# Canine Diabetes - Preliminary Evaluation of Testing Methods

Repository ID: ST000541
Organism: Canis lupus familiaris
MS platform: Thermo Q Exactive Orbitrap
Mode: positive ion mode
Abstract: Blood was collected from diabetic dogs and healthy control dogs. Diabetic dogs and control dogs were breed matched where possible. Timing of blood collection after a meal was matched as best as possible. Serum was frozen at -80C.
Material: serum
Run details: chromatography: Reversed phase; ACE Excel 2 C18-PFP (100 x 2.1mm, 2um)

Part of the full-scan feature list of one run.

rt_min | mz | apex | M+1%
7.42 | 82.0221 | 4.4e5 | -
7.42 | 189.5248 | 1.9e5 | 21
7.42 | 160.0753 | 1.7e5 | -
7.43 | 143.0728 | 5.3e5 | 6
7.43 | 144.0806 | 4.8e5 | 12
7.43 | 84.0637 | 3.0e5 | -
7.43 | 295.0052 | 2.7e5 | -
7.43 | 184.0752 | 2.4e5 | 16
7.43 | 197.1280 | 1.7e5 | -
7.43 | 232.1538 | 8.7e5 | 11
7.43 | 79.0178 | 6.6e5 | -
7.44 | 314.1799 | 2.0e5 | 17
7.44 | 319.1353 | 1.7e5 | 18
7.45 | 307.9770 | 3.9e5 | 11
7.45 | 223.1071 | 2.7e5 | 13
7.45 | 136.1119 | 3.0e5 | 9
7.45 | 231.1697 | 2.2e5 | 13
7.46 | 132.0806 | 4.2e5 | -
7.47 | 82.0221 | 4.4e5 | -
7.47 | 140.5281 | 2.0e5 | -
7.47 | 152.0360 | 7.1e5 | 13
7.47 | 206.0443 | 2.6e5 | 13
7.47 | 102.0063 | 1.9e5 | -
7.48 | 83.5169 | 1.8e5 | -
7.49 | 216.0685 | 1.7e5 | 14
7.49 | 77.9985 | 1.8e5 | -
7.50 | 82.0221 | 4.8e5 | -
7.51 | 235.1071 | 2.2e5 | 14
7.51 | 229.1177 | 6.1e5 | 11
7.51 | 79.0178 | 6.0e5 | -
7.51 | 88.0757 | 2.3e5 | -
7.52 | 197.1280 | 4.3e5 | 10
7.52 | 243.1823 | 2.1e5 | 33
7.52 | 166.1435 | 2.1e5 | -
7.52 | 349.1824 | 1.4e6 | 17
7.52 | 413.1407 | 2.6e5 | 20
7.52 | 183.0774 | 2.1e5 | 17
7.52 | 327.2004 | 1.1e6 | 15
7.52 | 372.2582 | 2.9e5 | 19
7.53 | 194.1747 | 2.5e5 | -
7.53 | 88.0232 | 2.0e5 | -
7.53 | 83.5169 | 1.8e5 | -
7.54 | 131.1065 | 2.4e5 | -
7.54 | 117.0908 | 2.0e5 | -
7.54 | 172.1021 | 2.0e5 | -
7.55 | 109.0223 | 4.9e5 | -
7.55 | 102.0076 | 1.9e5 | -
7.55 | 77.9985 | 1.8e5 | -
7.55 | 104.0301 | 1.0e6 | -
7.55 | 230.1493 | 1.7e5 | -
7.56 | 89.5067 | 1.1e6 | -
7.56 | 179.0723 | 5.5e5 | 20
7.56 | 109.5214 | 1.9e5 | -
7.56 | 114.0913 | 4.3e5 | 8
7.56 | 147.0306 | 1.7e5 | -
7.57 | 224.0911 | 4.0e5 | 13
7.57 | 99.0138 | 3.3e5 | -
7.57 | 73.0648 | 2.3e5 | -
7.58 | 83.5168 | 1.9e5 | -
7.58 | 82.0221 | 4.8e5 | -
7.58 | 103.0314 | 2.7e5 | -
7.59 | 183.1124 | 4.4e5 | 12
7.60 | 169.0855 | 2.1e5 | -
7.60 | 102.0609 | 1.9e5 | -
7.60 | 77.9985 | 1.7e5 | -
7.61 | 113.0353 | 2.8e5 | -
7.61 | 261.1217 | 3.8e5 | -
7.61 | 84.9595 | 2.8e5 | -
7.62 | 230.0973 | 9.6e5 | -
7.62 | 142.5390 | 3.6e5 | -
7.62 | 190.0830 | 3.2e5 | -
7.62 | 133.0839 | 3.2e5 | -
7.62 | 134.0930 | 2.4e5 | -
7.62 | 284.0707 | 1.7e5 | -
7.62 | 163.0521 | 1.2e6 | -
7.62 | 143.0722 | 1.1e6 | 13
7.62 | 205.4038 | 8.7e5 | -
7.62 | 204.7955 | 4.3e5 | -
7.62 | 162.1098 | 4.3e5 | -
7.62 | 204.7849 | 3.8e5 | -
7.62 | 89.0378 | 2.3e5 | -
7.62 | 188.3399 | 2.2e5 | -
7.62 | 360.2009 | 2.2e5 | -
7.62 | 74.0235 | 1.4e6 | 6
7.62 | 651.2221 | 4.0e5 | -
7.62 | 151.0343 | 3.2e5 | -
7.62 | 305.0206 | 2.8e5 | -
7.62 | 346.1541 | 2.2e5 | -
7.63 | 115.0532 | 8.4e5 | -
7.63 | 170.0601 | 8.3e5 | -
7.63 | 447.1324 | 5.8e5 | -
7.63 | 142.0647 | 4.7e5 | -
7.63 | 77.0380 | 3.8e5 | -
7.63 | 157.0758 | 3.4e5 | -
7.63 | 74.0210 | 1.7e5 | -
7.63 | 89.5066 | 1.1e6 | -
7.63 | 221.0923 | 8.1e5 | -
7.63 | 243.0529 | 7.6e5 | -
7.63 | 151.5442 | 6.9e5 | -
7.63 | 203.0820 | 3.5e5 | -
7.63 | 249.0599 | 3.5e5 | -
7.63 | 175.0870 | 2.1e5 | -
7.63 | 224.0703 | 4.7e5 | -
7.63 | 204.0892 | 4.6e5 | -
7.63 | 237.0862 | 3.7e5 | -
7.63 | 84.0574 | 2.0e5 | -
7.63 | 203.6777 | 1.8e5 | -
7.63 | 111.5407 | 9.2e5 | -
7.63 | 158.0595 | 3.5e5 | -
7.63 | 163.5541 | 2.0e5 | -
7.63 | 108.5363 | 1.7e5 | -
7.64 | 217.0962 | 8.4e5 | 12
7.64 | 88.0232 | 3.3e5 | -
7.64 | 138.0547 | 9.8e5 | 8
7.64 | 79.0178 | 7.5e5 | -
7.65 | 120.0443 | 7.4e5 | -
7.65 | 358.2058 | 2.2e5 | -
7.65 | 314.0864 | 2.0e5 | -
7.65 | 215.1248 | 3.4e5 | -
7.65 | 101.5277 | 2.0e5 | -
7.67 | 83.5168 | 1.7e5 | -
7.67 | 173.0298 | 5.1e5 | -
7.67 | 70.0125 | 1.2e6 | -
7.67 | 82.0221 | 4.6e5 | -
7.68 | 89.5067 | 1.1e6 | -
7.68 | 82.5371 | 5.3e5 | -
7.68 | 124.0756 | 2.7e5 | -
7.68 | 83.5169 | 1.9e5 | -
7.69 | 225.1227 | 1.3e6 | 11
7.69 | 226.1044 | 2.9e5 | -
7.69 | 204.1226 | 1.7e5 | -
7.69 | 77.9985 | 1.7e5 | -
7.69 | 155.5282 | 2.0e5 | 12
7.69 | 393.2084 | 7.0e5 | 18
7.69 | 261.1226 | 5.8e5 | 15
7.69 | 371.2267 | 5.0e5 | 17
7.69 | 185.1281 | 3.3e5 | 8
7.69 | 264.1418 | 2.2e5 | -
7.69 | 95.0438 | 1.9e5 | -
7.70 | 79.0178 | 5.0e5 | -
7.71 | 243.1822 | 3.5e5 | 34
7.71 | 102.0076 | 2.3e5 | -
7.71 | 84.9594 | 2.2e5 | -
7.71 | 77.9985 | 1.7e5 | -
7.72 | 83.5169 | 2.0e5 | -
7.72 | 82.0221 | 5.0e5 | -
7.73 | 111.1166 | 2.3e5 | 11
7.74 | 174.1121 | 3.9e5 | 9
7.74 | 251.1019 | 2.6e5 | 13
7.74 | 77.9985 | 1.7e5 | -
7.76 | 82.0221 | 5.2e5 | -
7.76 | 79.0178 | 4.8e5 | -
7.76 | 226.1044 | 2.1e5 | -
7.76 | 83.5169 | 1.9e5 | -
7.78 | 74.0601 | 3.6e5 | -
7.78 | 102.0061 | 2.1e5 | -
7.78 | 95.0437 | 1.9e5 | -
7.79 | 89.5066 | 1.1e6 | -
7.79 | 79.0178 | 4.6e5 | -
7.79 | 98.9842 | 2.3e5 | -
7.80 | 158.0961 | 6.2e5 | 13
7.81 | 82.0221 | 5.2e5 | -
7.81 | 130.1588 | 1.3e6 | 9
7.81 | 132.1016 | 2.3e5 | -
7.81 | 102.0065 | 2.3e5 | -
7.82 | 226.5461 | 2.4e5 | 23
7.82 | 175.1073 | 2.2e5 | -
7.82 | 250.0525 | 2.1e5 | 17
7.82 | 390.1383 | 1.9e5 | 23
7.83 | 244.1537 | 2.3e5 | 13
7.84 | 127.0753 | 1.8e5 | -
7.85 | 432.2794 | 1.2e6 | 22
7.85 | 216.1013 | 9.4e5 | 17
7.85 | 79.0178 | 4.5e5 | -
7.85 | 437.2348 | 2.6e5 | 22
7.85 | 415.2527 | 1.9e5 | 24
7.86 | 267.1195 | 2.5e5 | 12
7.86 | 83.5168 | 2.3e5 | -
7.86 | 89.5066 | 1.2e6 | -
7.86 | 82.0221 | 5.5e5 | -
7.86 | 169.0855 | 2.6e5 | 8
7.86 | 185.1280 | 2.6e5 | 14
7.87 | 79.0178 | 4.2e5 | -
7.87 | 209.0779 | 2.4e5 | -
7.87 | 160.0965 | 2.3e5 | -
7.87 | 114.0913 | 2.9e5 | 8
7.87 | 99.0138 | 3.1e5 | -
7.88 | 180.0697 | 1.2e6 | 16
7.88 | 79.0178 | 4.6e5 | -
7.88 | 186.9559 | 2.0e5 | -
7.88 | 168.5618 | 1.7e5 | 15
7.88 | 102.0063 | 2.3e5 | -
7.89 | 97.9913 | 5.3e5 | -
7.90 | 90.5067 | 1.7e5 | -
7.90 | 79.0178 | 4.4e5 | -
7.90 | 77.9985 | 1.7e5 | -
7.91 | 171.9925 | 5.7e5 | -
7.91 | 208.0599 | 3.5e5 | 14
7.91 | 167.0698 | 2.5e5 | 13
7.91 | 90.5067 | 1.7e5 | -
